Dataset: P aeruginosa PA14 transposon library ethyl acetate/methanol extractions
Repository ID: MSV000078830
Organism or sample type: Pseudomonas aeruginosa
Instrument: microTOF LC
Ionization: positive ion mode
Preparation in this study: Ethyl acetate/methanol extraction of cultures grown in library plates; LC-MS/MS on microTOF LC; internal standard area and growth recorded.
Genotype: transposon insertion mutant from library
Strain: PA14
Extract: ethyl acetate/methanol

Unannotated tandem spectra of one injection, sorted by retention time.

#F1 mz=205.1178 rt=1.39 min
| m/z | rel. int. |
|---|---|
| 171.0724 | 14 |
| 170.0621 | 30 |
| 160.0866 | 8 |
| 159.0955 | 14 |
| 155.0619 | 7 |
| 147.0647 | 7 |
| 146.0625 | 100 |
| 144.0871 | 21 |
| 143.0747 | 38 |
| 142.0701 | 18 |
| 132.0869 | 31 |
| 119.0703 | 26 |
| 118.0665 | 56 |
| 117.0653 | 33 |
| 116.0616 | 12 |
| 115.0574 | 34 |
| 92.0592 | 6 |
| 91.0564 | 6 |

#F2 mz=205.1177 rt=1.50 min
| m/z | rel. int. |
|---|---|
| 188.0741 | 25 |
| 170.0629 | 20 |
| 159.0934 | 12 |
| 155.0625 | 11 |
| 147.0627 | 10 |
| 146.0624 | 100 |
| 145.0880 | 16 |
| 144.0841 | 50 |
| 143.0759 | 91 |
| 142.0658 | 23 |
| 132.0791 | 23 |
| 130.0685 | 10 |
| 119.0765 | 11 |
| 118.0707 | 66 |
| 117.0674 | 19 |
| 116.0619 | 10 |
| 115.0597 | 36 |
| 90.0460 | 7 |

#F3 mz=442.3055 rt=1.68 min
| m/z | rel. int. |
|---|---|
| 334.2606 | 3 |
| 330.1825 | 3 |
| 329.1872 | 2 |
| 299.8925 | 3 |
| 244.1337 | 21 |
| 233.0666 | 7 |
| 231.1195 | 7 |
| 230.1156 | 100 |
| 227.1054 | 3 |
| 213.0916 | 24 |
| 190.1256 | 2 |
| 185.1713 | 7 |
| 173.1289 | 6 |
| 167.0859 | 2 |
| 147.0854 | 9 |
| 133.0647 | 8 |
| 86.0985 | 3 |
| 70.0680 | 11 |

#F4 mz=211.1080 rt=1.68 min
| m/z | rel. int. |
|---|---|
| 197.0731 | 29 |
| 196.0648 | 76 |
| 184.0921 | 10 |
| 183.0970 | 100 |
| 182.0903 | 35 |
| 181.0775 | 12 |
| 169.0733 | 36 |
| 168.0720 | 92 |
| 167.0611 | 21 |
| 164.0675 | 15 |
| 153.0647 | 11 |
| 118.0571 | 8 |
| 117.0619 | 19 |
| 107.0514 | 11 |
| 105.0363 | 12 |
| 98.0681 | 14 |
| 88.0433 | 9 |
| 82.0660 | 12 |

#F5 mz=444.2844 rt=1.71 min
| m/z | rel. int. |
|---|---|
| 313.1046 | 6 |
| 245.1361 | 9 |
| 244.1340 | 100 |
| 230.1163 | 59 |
| 229.1214 | 6 |
| 227.1102 | 15 |
| 214.1022 | 9 |
| 213.1085 | 11 |
| 173.1328 | 18 |
| 169.1380 | 7 |
| 147.0774 | 52 |
| 133.0637 | 8 |
| 130.0545 | 10 |
| 115.0862 | 8 |
| 104.0587 | 6 |
| 86.1003 | 11 |
| 70.0686 | 11 |
| 69.0739 | 6 |

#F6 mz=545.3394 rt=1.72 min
| m/z | rel. int. |
|---|---|
| 434.7508 | 11 |
| 408.1890 | 12 |
| 331.1680 | 15 |
| 316.1913 | 34 |
| 287.1378 | 13 |
| 267.1174 | 9 |
| 262.0679 | 10 |
| 231.1184 | 11 |
| 230.1161 | 100 |
| 215.1438 | 92 |
| 203.1066 | 28 |
| 202.1126 | 12 |
| 199.1133 | 24 |
| 171.1225 | 10 |
| 156.0601 | 9 |
| 155.0743 | 11 |
| 119.0869 | 14 |
| 74.0627 | 12 |

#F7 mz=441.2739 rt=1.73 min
| m/z | rel. int. |
|---|---|
| 398.6637 | 16 |
| 326.1675 | 26 |
| 308.1726 | 13 |
| 245.1284 | 24 |
| 244.1348 | 100 |
| 230.1164 | 84 |
| 227.1074 | 29 |
| 213.1174 | 38 |
| 201.1260 | 29 |
| 200.1097 | 13 |
| 197.1290 | 29 |
| 183.1419 | 11 |
| 173.1299 | 34 |
| 169.1354 | 33 |
| 147.0853 | 28 |
| 130.0633 | 24 |
| 116.0741 | 17 |
| 70.0691 | 43 |

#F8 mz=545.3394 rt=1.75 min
| m/z | rel. int. |
|---|---|
| 332.1774 | 7 |
| 331.1661 | 23 |
| 316.1848 | 17 |
| 298.1899 | 10 |
| 287.1377 | 7 |
| 264.1460 | 15 |
| 252.0993 | 11 |
| 230.1154 | 53 |
| 217.0783 | 7 |
| 215.1451 | 100 |
| 213.0905 | 7 |
| 209.0951 | 7 |
| 202.1215 | 11 |
| 199.1111 | 11 |
| 195.0774 | 6 |
| 153.1040 | 12 |
| 119.0861 | 30 |
| 70.0627 | 6 |

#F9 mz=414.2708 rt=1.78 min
| m/z | rel. int. |
|---|---|
| 286.1770 | 7 |
| 263.0799 | 7 |
| 245.1358 | 9 |
| 244.1328 | 100 |
| 237.0816 | 9 |
| 227.1050 | 24 |
| 214.1274 | 9 |
| 213.1250 | 54 |
| 169.0960 | 8 |
| 167.0362 | 8 |
| 165.0894 | 6 |
| 147.0770 | 55 |
| 143.1164 | 13 |
| 130.0524 | 32 |
| 117.0825 | 10 |
| 110.0796 | 9 |
| 86.0956 | 17 |
| 70.0733 | 7 |

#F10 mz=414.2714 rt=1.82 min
| m/z | rel. int. |
|---|---|
| 246.1302 | 6 |
| 245.1394 | 9 |
| 244.1323 | 100 |
| 229.1532 | 6 |
| 227.1017 | 24 |
| 215.1324 | 7 |
| 214.1273 | 5 |
| 213.1274 | 55 |
| 198.1248 | 6 |
| 174.8278 | 5 |
| 172.1496 | 5 |
| 171.1487 | 6 |
| 147.0814 | 37 |
| 143.1195 | 20 |
| 130.0540 | 14 |
| 86.0998 | 5 |
| 71.0692 | 5 |
| 70.0688 | 24 |

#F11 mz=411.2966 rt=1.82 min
| m/z | rel. int. |
|---|---|
| 366.1129 | 6 |
| 244.1352 | 46 |
| 236.0916 | 6 |
| 214.1301 | 11 |
| 213.1260 | 100 |
| 206.0737 | 5 |
| 183.1131 | 6 |
| 181.0516 | 7 |
| 171.1534 | 5 |
| 165.0618 | 5 |
| 151.1151 | 7 |
| 147.0813 | 25 |
| 143.1216 | 10 |
| 116.0760 | 7 |
| 110.0663 | 6 |
| 102.0656 | 7 |
| 72.0860 | 5 |
| 70.0702 | 9 |

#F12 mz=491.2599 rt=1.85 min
| m/z | rel. int. |
|---|---|
| 427.2173 | 14 |
| 342.1823 | 18 |
| 341.1819 | 17 |
| 263.0724 | 14 |
| 245.1227 | 12 |
| 244.1355 | 21 |
| 239.1474 | 10 |
| 230.1630 | 15 |
| 229.1584 | 100 |
| 217.1364 | 15 |
| 183.0469 | 10 |
| 182.0499 | 79 |
| 181.0708 | 12 |
| 176.0373 | 10 |
| 171.0818 | 22 |
| 164.0388 | 12 |
| 151.0916 | 10 |
| 70.0700 | 11 |

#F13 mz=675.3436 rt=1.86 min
| m/z | rel. int. |
|---|---|
| 344.1456 | 8 |
| 334.1554 | 7 |
| 333.1489 | 17 |
| 332.1483 | 100 |
| 314.1292 | 12 |
| 306.1169 | 7 |
| 280.1064 | 9 |
| 275.1042 | 7 |
| 245.0793 | 38 |
| 244.1388 | 9 |
| 235.0969 | 29 |
| 227.0694 | 9 |
| 217.0912 | 14 |
| 185.0941 | 9 |
| 180.0923 | 6 |
| 171.0891 | 7 |
| 167.0830 | 6 |
| 157.1014 | 9 |

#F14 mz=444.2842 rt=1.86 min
| m/z | rel. int. |
|---|---|
| 439.2012 | 7 |
| 255.1386 | 5 |
| 246.1321 | 5 |
| 245.1250 | 6 |
| 244.1341 | 100 |
| 231.1077 | 8 |
| 227.1058 | 10 |
| 225.0964 | 6 |
| 215.1387 | 7 |
| 213.0986 | 8 |
| 211.1372 | 8 |
| 199.1104 | 7 |
| 194.1011 | 6 |
| 174.1429 | 6 |
| 173.1279 | 14 |
| 171.0640 | 6 |
| 147.0758 | 17 |
| 113.0758 | 6 |

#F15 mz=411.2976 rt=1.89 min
| m/z | rel. int. |
|---|---|
| 360.0765 | 1 |
| 275.1150 | 1 |
| 264.1774 | 1 |
| 215.1299 | 2 |
| 214.1302 | 15 |
| 213.1275 | 100 |
| 200.1698 | 1 |
| 199.1457 | 2 |
| 172.1548 | 2 |
| 171.1532 | 13 |
| 149.1237 | 1 |
| 136.0787 | 2 |
| 129.1084 | 1 |
| 116.0737 | 10 |
| 98.0618 | 2 |
| 72.0837 | 3 |
| 70.0692 | 5 |
| 70.0254 | 1 |

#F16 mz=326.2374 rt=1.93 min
| m/z | rel. int. |
|---|---|
| 276.1731 | 9 |
| 274.1535 | 11 |
| 255.1462 | 16 |
| 229.1550 | 16 |
| 214.1278 | 24 |
| 213.1275 | 100 |
| 213.0472 | 11 |
| 184.9578 | 9 |
| 184.0314 | 11 |
| 183.1533 | 13 |
| 170.0152 | 9 |
| 167.1599 | 9 |
| 153.0725 | 13 |
| 129.1044 | 9 |
| 116.0744 | 12 |
| 97.0419 | 14 |
| 70.0705 | 11 |
| 69.0739 | 9 |

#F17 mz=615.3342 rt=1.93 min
| m/z | rel. int. |
|---|---|
| 461.4237 | 6 |
| 370.1976 | 5 |
| 369.1807 | 23 |
| 351.1711 | 13 |
| 341.1754 | 6 |
| 286.1402 | 5 |
| 258.1108 | 7 |
| 257.1075 | 6 |
| 249.1126 | 6 |
| 248.1114 | 12 |
| 247.1151 | 100 |
| 240.1363 | 12 |
| 230.1201 | 6 |
| 229.1599 | 8 |
| 222.1245 | 8 |
| 209.0918 | 12 |
| 195.1084 | 6 |
| 150.0613 | 13 |

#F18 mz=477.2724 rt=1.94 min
| m/z | rel. int. |
|---|---|
| 378.1298 | 20 |
| 327.1777 | 11 |
| 281.0995 | 11 |
| 258.8275 | 11 |
| 249.0801 | 14 |
| 235.0741 | 21 |
| 230.1599 | 14 |
| 229.1568 | 100 |
| 214.0592 | 24 |
| 210.0364 | 14 |
| 203.0742 | 11 |
| 181.1031 | 10 |
| 168.0733 | 16 |
| 164.1031 | 11 |
| 157.1002 | 17 |
| 152.0647 | 12 |
| 151.0698 | 30 |
| 84.0818 | 14 |

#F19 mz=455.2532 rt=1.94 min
| m/z | rel. int. |
|---|---|
| 436.9865 | 12 |
| 345.1983 | 9 |
| 338.1758 | 9 |
| 312.1127 | 8 |
| 292.1362 | 8 |
| 288.1432 | 7 |
| 271.1118 | 10 |
| 250.1236 | 8 |
| 245.1156 | 16 |
| 231.1229 | 8 |
| 216.1494 | 19 |
| 215.1399 | 100 |
| 211.1465 | 7 |
| 195.0799 | 26 |
| 181.1031 | 9 |
| 167.0832 | 22 |
| 102.0592 | 8 |
| 70.0680 | 10 |

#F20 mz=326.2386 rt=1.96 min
| m/z | rel. int. |
|---|---|
| 314.1765 | 6 |
| 303.2015 | 7 |
| 272.1382 | 6 |
| 252.1131 | 6 |
| 219.9236 | 5 |
| 214.1311 | 15 |
| 213.1281 | 100 |
| 211.1519 | 6 |
| 208.1006 | 7 |
| 186.1732 | 5 |
| 185.1715 | 9 |
| 183.1520 | 20 |
| 146.0184 | 5 |
| 132.0873 | 7 |
| 116.0765 | 22 |
| 98.0616 | 4 |
| 86.0972 | 13 |
| 70.0691 | 22 |

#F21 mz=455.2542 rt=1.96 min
| m/z | rel. int. |
|---|---|
| 363.1789 | 4 |
| 293.1415 | 4 |
| 270.1153 | 4 |
| 255.0975 | 4 |
| 245.1148 | 11 |
| 241.0797 | 8 |
| 227.1473 | 5 |
| 216.1564 | 5 |
| 215.1428 | 100 |
| 213.0928 | 5 |
| 195.0789 | 4 |
| 189.1333 | 4 |
| 169.1351 | 15 |
| 167.0837 | 14 |
| 110.0728 | 4 |
| 102.0591 | 4 |
| 84.0496 | 5 |
| 70.0695 | 13 |

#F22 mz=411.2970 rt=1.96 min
| m/z | rel. int. |
|---|---|
| 371.2160 | 5 |
| 347.1784 | 7 |
| 312.1798 | 6 |
| 265.1620 | 5 |
| 260.0283 | 6 |
| 238.1230 | 6 |
| 223.1589 | 5 |
| 217.0875 | 6 |
| 214.1298 | 10 |
| 213.1289 | 100 |
| 199.1533 | 8 |
| 182.0821 | 6 |
| 181.0952 | 6 |
| 171.1490 | 27 |
| 129.1081 | 6 |
| 116.0778 | 20 |
| 72.0838 | 16 |
| 70.0732 | 5 |

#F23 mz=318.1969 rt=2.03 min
| m/z | rel. int. |
|---|---|
| 301.1758 | 28 |
| 300.1747 | 100 |
| 263.1429 | 15 |
| 255.1164 | 32 |
| 244.1676 | 47 |
| 229.1389 | 17 |
| 228.1311 | 18 |
| 227.1235 | 51 |
| 217.1345 | 64 |
| 203.1202 | 27 |
| 181.1009 | 64 |
| 169.0612 | 15 |
| 153.1060 | 37 |
| 131.0716 | 20 |
| 130.0654 | 37 |
| 103.0600 | 25 |
| 102.0981 | 17 |
| 84.0842 | 23 |

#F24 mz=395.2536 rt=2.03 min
| m/z | rel. int. |
|---|---|
| 328.1363 | 13 |
| 317.1109 | 15 |
| 266.1308 | 100 |
| 251.1536 | 12 |
| 250.1156 | 17 |
| 249.1041 | 21 |
| 248.1184 | 14 |
| 221.1105 | 15 |
| 217.1223 | 33 |
| 208.1141 | 20 |
| 187.1842 | 13 |
| 162.0574 | 14 |
| 155.0993 | 64 |
| 147.0762 | 11 |
| 111.0787 | 22 |
| 110.0768 | 49 |
| 86.0987 | 14 |
| 70.0650 | 12 |

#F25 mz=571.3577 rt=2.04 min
| m/z | rel. int. |
|---|---|
| 428.2211 | 3 |
| 412.4122 | 2 |
| 329.1846 | 4 |
| 296.2066 | 2 |
| 293.1865 | 3 |
| 245.1228 | 2 |
| 243.1359 | 29 |
| 234.1082 | 2 |
| 231.1284 | 9 |
| 230.1163 | 100 |
| 229.1605 | 2 |
| 225.1746 | 2 |
| 216.1454 | 5 |
| 215.1423 | 38 |
| 213.0927 | 9 |
| 205.0690 | 3 |
| 197.1337 | 2 |
| 70.0698 | 4 |

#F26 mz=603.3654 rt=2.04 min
| m/z | rel. int. |
|---|---|
| 504.2424 | 3 |
| 408.2008 | 5 |
| 407.1932 | 4 |
| 360.1941 | 7 |
| 342.1781 | 3 |
| 326.1710 | 3 |
| 271.1231 | 2 |
| 261.1313 | 5 |
| 245.1355 | 12 |
| 244.1342 | 100 |
| 233.1309 | 4 |
| 231.0988 | 2 |
| 227.1016 | 2 |
| 203.1013 | 3 |
| 197.1307 | 15 |
| 169.1384 | 8 |
| 147.0803 | 10 |
| 136.0779 | 9 |

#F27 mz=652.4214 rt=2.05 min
| m/z | rel. int. |
|---|---|
| 634.3615 | 16 |
| 436.2614 | 6 |
| 427.2676 | 5 |
| 419.2414 | 4 |
| 340.2149 | 5 |
| 339.2104 | 11 |
| 322.1874 | 20 |
| 321.2019 | 4 |
| 316.1751 | 4 |
| 315.1808 | 7 |
| 314.1765 | 100 |
| 276.1754 | 6 |
| 217.1229 | 20 |
| 208.1116 | 12 |
| 207.1052 | 6 |
| 181.0993 | 6 |
| 180.1202 | 6 |
| 70.0682 | 5 |

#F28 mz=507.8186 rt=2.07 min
| m/z | rel. int. |
|---|---|
| 491.2421 | 26 |
| 476.2605 | 11 |
| 474.2119 | 34 |
| 473.2314 | 15 |
| 363.1790 | 51 |
| 346.1502 | 19 |
| 345.1680 | 28 |
| 314.1747 | 57 |
| 266.1270 | 49 |
| 249.0984 | 17 |
| 246.1281 | 24 |
| 237.1204 | 22 |
| 235.1261 | 24 |
| 217.1210 | 100 |
| 213.1276 | 26 |
| 191.0838 | 13 |
| 155.1035 | 18 |
| 110.0741 | 28 |

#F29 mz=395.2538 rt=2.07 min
| m/z | rel. int. |
|---|---|
| 363.1864 | 17 |
| 346.1583 | 12 |
| 314.1725 | 13 |
| 302.1603 | 12 |
| 266.1302 | 100 |
| 259.1462 | 12 |
| 249.1014 | 39 |
| 217.1243 | 33 |
| 211.1501 | 13 |
| 208.1107 | 21 |
| 191.0852 | 16 |
| 176.0817 | 13 |
| 168.1019 | 19 |
| 156.0980 | 12 |
| 155.0950 | 52 |
| 110.0746 | 67 |
| 86.0987 | 16 |
| 83.0647 | 11 |

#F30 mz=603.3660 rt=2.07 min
| m/z | rel. int. |
|---|---|
| 505.2498 | 3 |
| 504.2485 | 4 |
| 457.2495 | 4 |
| 407.1964 | 12 |
| 390.1762 | 3 |
| 360.1921 | 5 |
| 342.1785 | 2 |
| 261.1259 | 10 |
| 246.1383 | 3 |
| 245.1343 | 12 |
| 244.1341 | 100 |
| 234.1374 | 2 |
| 233.1335 | 9 |
| 227.1068 | 5 |
| 197.1328 | 22 |
| 169.1356 | 9 |
| 147.0791 | 13 |
| 136.0769 | 3 |

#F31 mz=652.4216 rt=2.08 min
| m/z | rel. int. |
|---|---|
| 634.3595 | 23 |
| 427.2502 | 7 |
| 339.2023 | 21 |
| 322.1826 | 11 |
| 315.1766 | 15 |
| 314.1759 | 100 |
| 296.1627 | 8 |
| 276.1743 | 17 |
| 229.1364 | 6 |
| 218.1227 | 6 |
| 217.1212 | 24 |
| 213.1212 | 7 |
| 211.1489 | 8 |
| 210.0924 | 7 |
| 209.0948 | 11 |
| 208.1114 | 15 |
| 195.1154 | 8 |
| 181.0985 | 15 |

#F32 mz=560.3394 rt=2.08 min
| m/z | rel. int. |
|---|---|
| 360.1970 | 2 |
| 344.1886 | 4 |
| 330.2056 | 10 |
| 264.1493 | 3 |
| 245.1136 | 6 |
| 244.1364 | 2 |
| 232.1036 | 7 |
| 231.1019 | 49 |
| 218.1254 | 11 |
| 217.1223 | 100 |
| 203.1062 | 41 |
| 200.1063 | 3 |
| 199.1224 | 3 |
| 169.1001 | 3 |
| 159.0817 | 5 |
| 140.0758 | 4 |
| 102.0587 | 6 |
| 86.1005 | 4 |

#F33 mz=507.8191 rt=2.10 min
| m/z | rel. int. |
|---|---|
| 474.2107 | 36 |
| 473.2251 | 16 |
| 363.1811 | 46 |
| 346.1601 | 14 |
| 345.1695 | 19 |
| 328.6890 | 20 |
| 314.1739 | 76 |
| 300.1540 | 13 |
| 296.1624 | 13 |
| 266.1270 | 38 |
| 237.1164 | 19 |
| 235.1221 | 15 |
| 218.1257 | 17 |
| 217.1226 | 100 |
| 208.1083 | 17 |
| 191.0865 | 21 |
| 155.0957 | 14 |
| 110.0774 | 18 |

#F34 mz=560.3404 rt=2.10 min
| m/z | rel. int. |
|---|---|
| 360.1948 | 4 |
| 344.1862 | 4 |
| 330.2013 | 8 |
| 263.1448 | 3 |
| 245.1211 | 11 |
| 244.1311 | 3 |
| 239.1474 | 4 |
| 232.1065 | 5 |
| 231.1004 | 61 |
| 219.1231 | 5 |
| 218.1219 | 11 |
| 217.1209 | 100 |
| 203.1042 | 32 |
| 185.0933 | 5 |
| 168.0677 | 4 |
| 140.0760 | 4 |
| 87.0949 | 3 |
| 86.1000 | 5 |

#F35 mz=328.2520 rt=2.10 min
| m/z | rel. int. |
|---|---|
| 267.0548 | 8 |
| 239.0926 | 11 |
| 230.1595 | 30 |
| 229.1580 | 100 |
| 213.1279 | 9 |
| 200.1147 | 9 |
| 199.0791 | 10 |
| 183.1498 | 21 |
| 182.0831 | 9 |
| 180.1522 | 9 |
| 175.0554 | 10 |
| 169.1377 | 12 |
| 116.0698 | 16 |
| 110.0797 | 8 |
| 86.0984 | 23 |
| 84.0854 | 8 |
| 72.0840 | 9 |
| 70.0696 | 25 |

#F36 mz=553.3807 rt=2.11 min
| m/z | rel. int. |
|---|---|
| 413.7324 | 4 |
| 351.6829 | 3 |
| 343.1965 | 7 |
| 327.1776 | 8 |
| 315.1719 | 3 |
| 310.2138 | 5 |
| 245.1335 | 10 |
| 244.1339 | 100 |
| 213.1041 | 3 |
| 212.1069 | 10 |
| 211.1477 | 25 |
| 211.0611 | 3 |
| 201.1259 | 4 |
| 184.1155 | 5 |
| 183.1486 | 6 |
| 147.0786 | 7 |
| 126.0599 | 3 |
| 70.0680 | 4 |

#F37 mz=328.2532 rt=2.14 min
| m/z | rel. int. |
|---|---|
| 250.1235 | 5 |
| 230.1611 | 13 |
| 229.1571 | 100 |
| 216.1495 | 6 |
| 215.1398 | 15 |
| 208.1129 | 6 |
| 197.1291 | 3 |
| 185.1658 | 4 |
| 184.1582 | 6 |
| 183.1526 | 9 |
| 180.1264 | 3 |
| 179.1184 | 3 |
| 169.1369 | 11 |
| 156.0839 | 4 |
| 143.0758 | 4 |
| 84.0409 | 8 |
| 72.0842 | 9 |
| 70.0713 | 8 |

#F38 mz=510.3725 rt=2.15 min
| m/z | rel. int. |
|---|---|
| 474.2141 | 19 |
| 364.1788 | 28 |
| 363.1797 | 18 |
| 345.1716 | 20 |
| 328.1929 | 15 |
| 314.1742 | 46 |
| 246.1265 | 23 |
| 235.1241 | 15 |
| 217.1196 | 85 |
| 214.1350 | 19 |
| 213.1283 | 100 |
| 208.1008 | 17 |
| 199.1472 | 56 |
| 191.0858 | 25 |
| 173.0999 | 13 |
| 171.1469 | 23 |
| 116.0708 | 17 |
| 70.0680 | 15 |

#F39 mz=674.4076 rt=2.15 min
| m/z | rel. int. |
|---|---|
| 506.2222 | 3 |
| 505.2554 | 6 |
| 504.2473 | 16 |
| 422.1635 | 2 |
| 408.2016 | 2 |
| 407.1886 | 4 |
| 283.0907 | 2 |
| 268.1655 | 7 |
| 262.1281 | 3 |
| 261.1261 | 14 |
| 245.1348 | 13 |
| 244.1339 | 100 |
| 233.1297 | 12 |
| 227.1044 | 5 |
| 226.1207 | 2 |
| 162.0893 | 2 |
| 147.0790 | 12 |
| 143.1203 | 6 |

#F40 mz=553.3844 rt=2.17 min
| m/z | rel. int. |
|---|---|
| 407.2710 | 2 |
| 343.2003 | 2 |
| 310.2162 | 4 |
| 292.2033 | 2 |
| 245.1353 | 7 |
| 244.1339 | 100 |
| 227.1057 | 3 |
| 212.1508 | 2 |
| 211.1487 | 21 |
| 197.1312 | 4 |
| 183.1529 | 11 |
| 169.1373 | 2 |
| 147.0799 | 9 |
| 130.0566 | 2 |
| 86.0978 | 1 |
| 70.0689 | 3 |

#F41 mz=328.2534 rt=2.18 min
| m/z | rel. int. |
|---|---|
| 323.1775 | 10 |
| 276.0671 | 11 |
| 243.0768 | 9 |
| 242.0344 | 9 |
| 233.2402 | 13 |
| 230.1570 | 23 |
| 229.1567 | 57 |
| 215.1422 | 100 |
| 209.0952 | 12 |
| 191.0229 | 10 |
| 183.1544 | 21 |
| 181.1031 | 9 |
| 165.1469 | 10 |
| 161.0765 | 9 |
| 144.0534 | 10 |
| 129.1108 | 15 |
| 86.1009 | 11 |
| 70.0733 | 15 |

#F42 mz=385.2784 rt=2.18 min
| m/z | rel. int. |
|---|---|
| 300.7097 | 13 |
| 272.1663 | 38 |
| 264.1253 | 9 |
| 235.1205 | 14 |
| 227.1283 | 12 |
| 226.1591 | 19 |
| 219.0551 | 10 |
| 216.1447 | 18 |
| 215.1428 | 100 |
| 183.1504 | 14 |
| 179.1014 | 9 |
| 169.1374 | 15 |
| 156.0839 | 18 |
| 155.0867 | 11 |
| 154.0809 | 9 |
| 127.0889 | 24 |
| 86.0984 | 20 |
| 70.0673 | 28 |

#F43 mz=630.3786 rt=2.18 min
| m/z | rel. int. |
|---|---|
| 554.5662 | 5 |
| 415.2244 | 5 |
| 391.1973 | 8 |
| 388.1949 | 5 |
| 387.2065 | 7 |
| 369.1931 | 14 |
| 352.1851 | 4 |
| 337.1801 | 5 |
| 323.1958 | 4 |
| 287.1485 | 4 |
| 245.1299 | 25 |
| 244.1332 | 100 |
| 243.1364 | 7 |
| 240.1423 | 5 |
| 227.1058 | 5 |
| 160.1233 | 4 |
| 155.0901 | 7 |
| 147.0787 | 8 |

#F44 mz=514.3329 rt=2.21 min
| m/z | rel. int. |
|---|---|
| 416.2212 | 24 |
| 415.2211 | 100 |
| 397.2161 | 10 |
| 383.1935 | 14 |
| 302.1320 | 16 |
| 284.1285 | 87 |
| 261.1459 | 9 |
| 254.1522 | 20 |
| 243.1371 | 61 |
| 229.1508 | 20 |
| 211.1371 | 12 |
| 197.1319 | 44 |
| 187.0719 | 27 |
| 169.1394 | 16 |
| 159.0829 | 11 |
| 155.0867 | 40 |
| 127.0896 | 11 |
| 70.0689 | 17 |

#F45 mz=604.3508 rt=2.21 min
| m/z | rel. int. |
|---|---|
| 489.2355 | 78 |
| 461.2436 | 27 |
| 441.2376 | 57 |
| 361.1941 | 12 |
| 360.1997 | 52 |
| 344.1750 | 12 |
| 327.1764 | 14 |
| 326.1749 | 100 |
| 293.1208 | 11 |
| 261.1248 | 71 |
| 244.1283 | 16 |
| 233.1313 | 63 |
| 229.1209 | 30 |
| 228.1074 | 12 |
| 227.1066 | 95 |
| 197.1315 | 38 |
| 169.1379 | 47 |
| 136.0791 | 57 |

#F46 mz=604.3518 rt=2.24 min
| m/z | rel. int. |
|---|---|
| 490.2396 | 20 |
| 489.2383 | 49 |
| 461.2410 | 17 |
| 441.2406 | 21 |
| 360.1916 | 43 |
| 342.1869 | 10 |
| 332.1975 | 11 |
| 327.1789 | 19 |
| 326.1725 | 100 |
| 262.1320 | 12 |
| 261.1255 | 92 |
| 233.1320 | 79 |
| 229.1203 | 12 |
| 227.1059 | 57 |
| 197.1307 | 55 |
| 169.1372 | 57 |
| 136.0767 | 35 |
| 116.0730 | 17 |

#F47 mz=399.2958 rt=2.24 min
| m/z | rel. int. |
|---|---|
| 304.2125 | 5 |
| 268.1390 | 4 |
| 261.1088 | 8 |
| 230.1624 | 16 |
| 229.1579 | 100 |
| 227.1762 | 3 |
| 213.1237 | 5 |
| 189.1333 | 4 |
| 183.1570 | 5 |
| 173.1041 | 5 |
| 169.1352 | 6 |
| 143.1267 | 5 |
| 139.0859 | 6 |
| 132.1094 | 4 |
| 110.0729 | 5 |
| 86.0984 | 4 |
| 72.0829 | 6 |
| 70.0679 | 14 |

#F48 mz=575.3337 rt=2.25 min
| m/z | rel. int. |
|---|---|
| 429.2188 | 25 |
| 428.2197 | 81 |
| 331.1600 | 33 |
| 323.1711 | 15 |
| 315.1490 | 14 |
| 251.1529 | 22 |
| 250.0830 | 10 |
| 245.1317 | 66 |
| 244.1389 | 17 |
| 229.1548 | 11 |
| 226.1215 | 22 |
| 218.1501 | 12 |
| 217.1371 | 100 |
| 216.1012 | 18 |
| 198.1257 | 14 |
| 195.1146 | 18 |
| 183.1469 | 10 |
| 178.1386 | 14 |

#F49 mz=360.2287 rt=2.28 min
| m/z | rel. int. |
|---|---|
| 312.1905 | 5 |
| 251.1155 | 5 |
| 231.1609 | 4 |
| 230.1617 | 18 |
| 229.1580 | 100 |
| 226.1201 | 4 |
| 217.1340 | 4 |
| 202.1209 | 4 |
| 201.1072 | 5 |
| 194.1005 | 5 |
| 183.1553 | 11 |
| 181.1006 | 12 |
| 159.0800 | 6 |
| 146.0181 | 4 |
| 114.0399 | 4 |
| 104.0528 | 9 |
| 86.1008 | 4 |
| 70.0688 | 7 |

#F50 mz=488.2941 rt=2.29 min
| m/z | rel. int. |
|---|---|
| 464.7142 | 10 |
| 421.9004 | 9 |
| 392.1725 | 9 |
| 343.1903 | 12 |
| 342.1789 | 12 |
| 341.1823 | 60 |
| 270.1566 | 10 |
| 245.1274 | 20 |
| 244.1353 | 100 |
| 241.0825 | 9 |
| 217.1343 | 34 |
| 211.1436 | 13 |
| 153.1035 | 13 |
| 148.0943 | 8 |
| 147.0811 | 39 |
| 130.0511 | 9 |
| 120.0861 | 26 |
| 70.0678 | 27 |

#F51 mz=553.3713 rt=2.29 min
| m/z | rel. int. |
|---|---|
| 461.6823 | 7 |
| 325.1890 | 6 |
| 309.1569 | 11 |
| 283.1435 | 16 |
| 245.1163 | 38 |
| 244.1320 | 34 |
| 233.1389 | 6 |
| 231.1198 | 19 |
| 230.1165 | 100 |
| 229.1531 | 22 |
| 227.0660 | 6 |
| 213.0917 | 10 |
| 212.1075 | 18 |
| 167.0873 | 10 |
| 166.0815 | 6 |
| 154.0040 | 7 |
| 147.0717 | 6 |
| 133.0632 | 8 |

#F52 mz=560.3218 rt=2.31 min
| m/z | rel. int. |
|---|---|
| 393.1814 | 5 |
| 392.1883 | 8 |
| 360.1968 | 4 |
| 342.1743 | 2 |
| 316.1732 | 6 |
| 298.1576 | 4 |
| 263.1381 | 8 |
| 246.1217 | 11 |
| 245.1173 | 100 |
| 229.1521 | 3 |
| 217.1376 | 13 |
| 213.1606 | 3 |
| 201.1218 | 3 |
| 170.1010 | 2 |
| 169.1003 | 28 |
| 141.1049 | 14 |
| 120.0841 | 10 |
| 70.0690 | 3 |

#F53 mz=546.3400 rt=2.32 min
| m/z | rel. int. |
|---|---|
| 472.2495 | 7 |
| 409.2058 | 6 |
| 314.1739 | 6 |
| 305.1270 | 6 |
| 279.1363 | 12 |
| 268.1643 | 14 |
| 262.1272 | 16 |
| 261.1286 | 76 |
| 246.1467 | 11 |
| 234.1332 | 14 |
| 233.1314 | 100 |
| 225.1245 | 7 |
| 171.1126 | 19 |
| 157.0965 | 6 |
| 154.0911 | 6 |
| 123.0958 | 6 |
| 116.0774 | 6 |
| 70.0689 | 7 |

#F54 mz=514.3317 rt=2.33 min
| m/z | rel. int. |
|---|---|
| 495.1956 | 2 |
| 426.7194 | 2 |
| 415.2198 | 4 |
| 286.1404 | 3 |
| 284.1269 | 5 |
| 256.1327 | 2 |
| 243.1372 | 5 |
| 241.1241 | 5 |
| 231.1596 | 3 |
| 230.1606 | 13 |
| 229.1592 | 100 |
| 215.1568 | 3 |
| 197.1336 | 5 |
| 187.0752 | 7 |
| 185.0874 | 2 |
| 183.1523 | 7 |
| 159.0784 | 15 |
| 70.0692 | 3 |

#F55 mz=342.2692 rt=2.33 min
| m/z | rel. int. |
|---|---|
| 298.1499 | 6 |
| 270.1359 | 8 |
| 268.1177 | 7 |
| 266.0550 | 7 |
| 256.1367 | 7 |
| 232.1215 | 8 |
| 230.1546 | 7 |
| 229.1572 | 100 |
| 228.2242 | 8 |
| 210.0797 | 11 |
| 195.0787 | 8 |
| 192.0281 | 6 |
| 185.1307 | 7 |
| 120.0877 | 7 |
| 117.0822 | 7 |
| 87.1006 | 8 |
| 86.1016 | 8 |
| 70.0518 | 7 |

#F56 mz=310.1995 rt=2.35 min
| m/z | rel. int. |
|---|---|
| 301.1713 | 11 |
| 300.1789 | 21 |
| 245.1588 | 16 |
| 244.1682 | 75 |
| 227.1429 | 11 |
| 226.1576 | 28 |
| 218.1375 | 10 |
| 217.1351 | 56 |
| 209.1378 | 11 |
| 147.1155 | 100 |
| 130.0875 | 15 |
| 129.1050 | 8 |
| 120.0841 | 44 |
| 104.0565 | 29 |
| 101.1147 | 8 |
| 85.0878 | 10 |
| 84.0828 | 23 |
| 70.0706 | 20 |

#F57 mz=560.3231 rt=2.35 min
| m/z | rel. int. |
|---|---|
| 392.1884 | 9 |
| 360.1955 | 14 |
| 330.1655 | 5 |
| 316.1713 | 16 |
| 263.1431 | 6 |
| 247.1207 | 5 |
| 246.1205 | 11 |
| 245.1180 | 100 |
| 229.1262 | 4 |
| 226.1232 | 5 |
| 219.1331 | 5 |
| 217.1350 | 4 |
| 213.1700 | 4 |
| 185.1715 | 6 |
| 170.1047 | 4 |
| 169.1009 | 19 |
| 141.1059 | 12 |
| 132.1021 | 6 |

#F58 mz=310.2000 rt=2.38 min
| m/z | rel. int. |
|---|---|
| 300.1742 | 18 |
| 245.1623 | 12 |
| 244.1701 | 100 |
| 227.1296 | 10 |
| 226.1588 | 39 |
| 218.1429 | 9 |
| 217.1367 | 48 |
| 209.1336 | 8 |
| 175.0975 | 7 |
| 172.1076 | 8 |
| 152.0803 | 7 |
| 147.1163 | 38 |
| 125.0699 | 10 |
| 120.0856 | 33 |
| 104.0580 | 26 |
| 84.0862 | 18 |
| 70.0674 | 26 |
| 70.0040 | 7 |

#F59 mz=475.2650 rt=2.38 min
| m/z | rel. int. |
|---|---|
| 454.2357 | 2 |
| 247.0833 | 3 |
| 234.2927 | 1 |
| 230.1602 | 10 |
| 229.1578 | 100 |
| 221.0824 | 2 |
| 220.0854 | 3 |
| 219.0825 | 15 |
| 183.1546 | 3 |
| 172.0792 | 2 |
| 171.0793 | 24 |
| 159.0643 | 3 |
| 154.0680 | 2 |
| 127.0613 | 2 |
| 111.0616 | 1 |
| 104.0559 | 2 |
| 88.0432 | 1 |
| 70.0686 | 5 |

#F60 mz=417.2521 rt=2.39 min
| m/z | rel. int. |
|---|---|
| 274.1639 | 8 |
| 264.1562 | 7 |
| 245.1126 | 6 |
| 244.1787 | 7 |
| 243.0965 | 5 |
| 239.9266 | 6 |
| 226.1686 | 6 |
| 217.1346 | 6 |
| 205.1195 | 5 |
| 156.0895 | 8 |
| 155.0847 | 100 |
| 144.0840 | 6 |
| 143.1063 | 6 |
| 127.0909 | 50 |
| 120.0879 | 24 |
| 116.0739 | 17 |
| 110.0635 | 5 |
| 70.0733 | 6 |

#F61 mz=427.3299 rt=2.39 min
| m/z | rel. int. |
|---|---|
| 310.2234 | 7 |
| 308.2058 | 3 |
| 224.1409 | 3 |
| 217.1294 | 3 |
| 216.1453 | 11 |
| 215.1423 | 100 |
| 213.1610 | 11 |
| 211.1463 | 21 |
| 198.1358 | 3 |
| 197.1376 | 6 |
| 185.1688 | 10 |
| 184.1555 | 7 |
| 183.1505 | 13 |
| 173.1293 | 3 |
| 169.1369 | 23 |
| 135.0932 | 3 |
| 98.0649 | 3 |
| 86.1009 | 7 |

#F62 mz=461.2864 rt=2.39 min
| m/z | rel. int. |
|---|---|
| 361.1962 | 6 |
| 360.1919 | 19 |
| 348.1866 | 5 |
| 314.1653 | 5 |
| 265.1414 | 5 |
| 263.1433 | 14 |
| 233.1013 | 6 |
| 231.0355 | 4 |
| 230.1608 | 12 |
| 229.1567 | 100 |
| 206.1102 | 9 |
| 205.0975 | 16 |
| 169.1378 | 7 |
| 158.1041 | 5 |
| 157.1021 | 39 |
| 101.0763 | 7 |
| 98.0616 | 9 |
| 70.0683 | 12 |

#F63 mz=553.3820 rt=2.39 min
| m/z | rel. int. |
|---|---|
| 440.2524 | 10 |
| 423.2283 | 7 |
| 343.1923 | 10 |
| 326.1805 | 14 |
| 325.1830 | 22 |
| 309.1476 | 19 |
| 267.1399 | 8 |
| 264.1373 | 7 |
| 230.1654 | 13 |
| 229.1590 | 100 |
| 212.1069 | 33 |
| 211.1464 | 11 |
| 195.0834 | 6 |
| 184.1155 | 11 |
| 183.1553 | 9 |
| 167.0862 | 8 |
| 126.0603 | 7 |
| 70.0708 | 8 |

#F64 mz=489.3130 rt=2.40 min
| m/z | rel. int. |
|---|---|
| 392.2140 | 7 |
| 376.1852 | 15 |
| 375.2093 | 5 |
| 374.2110 | 12 |
| 341.1831 | 6 |
| 279.1368 | 30 |
| 263.1434 | 15 |
| 262.1335 | 7 |
| 261.1258 | 36 |
| 234.1412 | 9 |
| 233.1333 | 100 |
| 229.1638 | 8 |
| 211.1488 | 34 |
| 183.1549 | 30 |
| 155.1297 | 6 |
| 136.0802 | 20 |
| 116.0765 | 10 |
| 86.0997 | 14 |

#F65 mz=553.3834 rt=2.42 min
| m/z | rel. int. |
|---|---|
| 440.2498 | 17 |
| 423.2322 | 5 |
| 343.2006 | 15 |
| 326.1776 | 5 |
| 325.1903 | 26 |
| 309.1506 | 16 |
| 308.1628 | 9 |
| 307.1774 | 5 |
| 267.1353 | 6 |
| 239.1433 | 6 |
| 230.1605 | 11 |
| 229.1589 | 100 |
| 212.1073 | 35 |
| 211.1485 | 17 |
| 195.0791 | 7 |
| 183.1521 | 14 |
| 167.0854 | 9 |
| 70.0678 | 8 |

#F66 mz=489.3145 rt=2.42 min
| m/z | rel. int. |
|---|---|
| 376.1894 | 17 |
| 374.2041 | 15 |
| 279.1383 | 40 |
| 263.1450 | 23 |
| 262.1283 | 12 |
| 261.1272 | 72 |
| 234.1354 | 10 |
| 233.1310 | 98 |
| 229.1535 | 8 |
| 212.1503 | 9 |
| 211.1471 | 100 |
| 201.1128 | 7 |
| 184.1535 | 13 |
| 183.1544 | 40 |
| 136.0787 | 51 |
| 116.0745 | 16 |
| 98.0621 | 14 |
| 70.0680 | 26 |

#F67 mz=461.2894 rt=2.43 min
| m/z | rel. int. |
|---|---|
| 398.6632 | 6 |
| 361.1903 | 10 |
| 360.1947 | 66 |
| 348.1987 | 9 |
| 266.1546 | 8 |
| 265.1414 | 7 |
| 263.1419 | 100 |
| 247.1483 | 8 |
| 233.1039 | 7 |
| 230.0967 | 7 |
| 229.1541 | 32 |
| 213.1551 | 7 |
| 205.0956 | 6 |
| 197.1321 | 19 |
| 169.1373 | 14 |
| 157.1007 | 6 |
| 154.0914 | 6 |
| 70.0678 | 17 |

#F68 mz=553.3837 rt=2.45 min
| m/z | rel. int. |
|---|---|
| 440.2525 | 18 |
| 423.2324 | 5 |
| 343.2037 | 8 |
| 326.1829 | 11 |
| 325.1897 | 18 |
| 309.1483 | 17 |
| 308.1642 | 5 |
| 267.1350 | 9 |
| 264.1393 | 6 |
| 239.1418 | 8 |
| 230.1602 | 13 |
| 229.1581 | 100 |
| 213.1111 | 6 |
| 212.1083 | 34 |
| 211.1486 | 12 |
| 195.0824 | 9 |
| 183.1514 | 13 |
| 167.0876 | 6 |

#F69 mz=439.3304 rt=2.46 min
| m/z | rel. int. |
|---|---|
| 342.1391 | 3 |
| 327.2173 | 7 |
| 326.2095 | 69 |
| 309.2024 | 3 |
| 231.1614 | 2 |
| 230.1583 | 12 |
| 229.1583 | 100 |
| 212.1477 | 3 |
| 211.1472 | 15 |
| 195.1154 | 4 |
| 184.1638 | 2 |
| 183.1517 | 38 |
| 145.0112 | 2 |
| 129.1154 | 3 |
| 126.0576 | 4 |
| 98.0616 | 6 |
| 86.1001 | 6 |
| 70.0691 | 4 |

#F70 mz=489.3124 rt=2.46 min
| m/z | rel. int. |
|---|---|
| 377.1964 | 11 |
| 339.1373 | 7 |
| 326.2172 | 7 |
| 279.1361 | 10 |
| 264.1407 | 11 |
| 261.1234 | 15 |
| 245.1315 | 21 |
| 235.1405 | 29 |
| 233.1320 | 22 |
| 229.1583 | 100 |
| 226.1589 | 8 |
| 217.1439 | 12 |
| 211.1450 | 20 |
| 188.0304 | 11 |
| 183.1565 | 12 |
| 162.0324 | 9 |
| 136.0814 | 32 |
| 120.0878 | 14 |

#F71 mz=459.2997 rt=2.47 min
| m/z | rel. int. |
|---|---|
| 361.1944 | 33 |
| 360.1964 | 100 |
| 348.1967 | 14 |
| 290.1263 | 10 |
| 282.1903 | 10 |
| 264.1462 | 37 |
| 263.1414 | 90 |
| 245.1369 | 12 |
| 217.1063 | 10 |
| 198.1331 | 14 |
| 197.1297 | 48 |
| 170.1397 | 9 |
| 169.1375 | 54 |
| 157.0968 | 9 |
| 146.0647 | 10 |
| 120.0808 | 10 |
| 86.0983 | 12 |
| 70.0694 | 16 |

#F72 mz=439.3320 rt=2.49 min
| m/z | rel. int. |
|---|---|
| 369.0575 | 2 |
| 328.2123 | 2 |
| 327.2121 | 15 |
| 326.2112 | 63 |
| 308.2003 | 2 |
| 230.1617 | 11 |
| 229.1572 | 100 |
| 213.1261 | 2 |
| 212.1476 | 6 |
| 211.1471 | 18 |
| 195.1169 | 8 |
| 184.1531 | 4 |
| 183.1513 | 28 |
| 126.0587 | 6 |
| 116.0757 | 4 |
| 98.0636 | 6 |
| 86.0993 | 13 |
| 70.0694 | 11 |

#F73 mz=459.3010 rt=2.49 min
| m/z | rel. int. |
|---|---|
| 423.2637 | 11 |
| 361.1952 | 8 |
| 360.1969 | 60 |
| 348.1879 | 19 |
| 346.0983 | 7 |
| 264.1379 | 10 |
| 263.1417 | 100 |
| 230.1834 | 6 |
| 229.1576 | 13 |
| 220.1221 | 6 |
| 211.0905 | 9 |
| 198.1310 | 9 |
| 197.1295 | 46 |
| 195.1132 | 32 |
| 185.0962 | 6 |
| 169.1369 | 58 |
| 154.0912 | 6 |
| 98.0615 | 7 |

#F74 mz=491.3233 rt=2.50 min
| m/z | rel. int. |
|---|---|
| 409.6705 | 8 |
| 346.1813 | 7 |
| 301.0519 | 7 |
| 283.1332 | 7 |
| 263.1416 | 11 |
| 247.1307 | 8 |
| 235.1464 | 12 |
| 233.1328 | 13 |
| 230.1637 | 17 |
| 229.1564 | 100 |
| 228.1089 | 8 |
| 217.1343 | 9 |
| 211.1501 | 8 |
| 201.1237 | 10 |
| 183.1545 | 8 |
| 171.0804 | 7 |
| 136.0781 | 17 |
| 70.0679 | 13 |
